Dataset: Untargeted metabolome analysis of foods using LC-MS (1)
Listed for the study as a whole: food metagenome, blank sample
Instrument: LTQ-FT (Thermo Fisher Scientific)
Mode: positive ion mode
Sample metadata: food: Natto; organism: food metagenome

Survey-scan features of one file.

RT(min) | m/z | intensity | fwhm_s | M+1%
34.42 | 263.139 | 1.8e6 | 20 | -
34.42 | 429.272 | 1.5e6 | 20 | 23
34.49 | 1020.464 | 4.1e6 | 16 | 57
34.49 | 334.176 | 3.1e6 | 51 | 19
34.49 | 1148.543 | 1.6e6 | 62 | 40
34.56 | 553.627 | 2.7e6 | 24 | 86
34.56 | 558.332 | 2.0e6 | 16 | -
34.56 | 589.303 | 2.0e6 | 20 | -
34.56 | 1007.518 | 1.4e6 | 90 | -
34.62 | 549.267 | 7.6e6 | 35 | 29
34.62 | 553.335 | 4.8e6 | 16 | -
34.62 | 506.261 | 2.5e6 | 20 | -
34.62 | 318.202 | 1.7e6 | 20 | -
34.69 | 664.368 | 5.6e6 | 16 | 36
34.69 | 387.260 | 3.5e6 | 19 | 22
34.69 | 457.758 | 2.2e6 | 19 | 46
34.69 | 359.229 | 1.8e6 | 23 | -
34.76 | 709.328 | 1.6e6 | 62 | -
34.82 | 575.305 | 1.6e6 | 19 | 27
34.88 | 716.347 | 4.3e6 | 15 | 37
34.88 | 445.265 | 3.3e6 | 19 | 23
34.88 | 701.325 | 2.0e6 | 19 | 31
34.88 | 487.288 | 1.8e6 | 15 | -
34.88 | 404.703 | 1.7e6 | 19 | 46
34.88 | 773.363 | 1.5e6 | 19 | -
34.95 | 557.330 | 1.1e7 | 15 | 31
34.95 | 509.260 | 4.7e6 | 19 | 28
34.95 | 879.459 | 2.8e6 | 67 | 50
34.95 | 663.319 | 1.7e6 | 19 | -
35.01 | 589.303 | 2.9e6 | 19 | 29
35.01 | 659.325 | 2.7e6 | 19 | 36
35.08 | 245.186 | 8.2e6 | 19 | 13
35.08 | 836.378 | 1.6e6 | 23 | 35
35.08 | 559.344 | 1.5e6 | 19 | -
35.08 | 489.365 | 1.4e6 | 19 | -
35.14 | 366.202 | 3.2e6 | 19 | 18
35.14 | 1121.511 | 1.7e6 | 23 | -
35.20 | 328.223 | 3.6e6 | 27 | 19
35.20 | 897.419 | 3.0e6 | 35 | 51
35.27 | 827.522 | 2.1e6 | 12 | 38
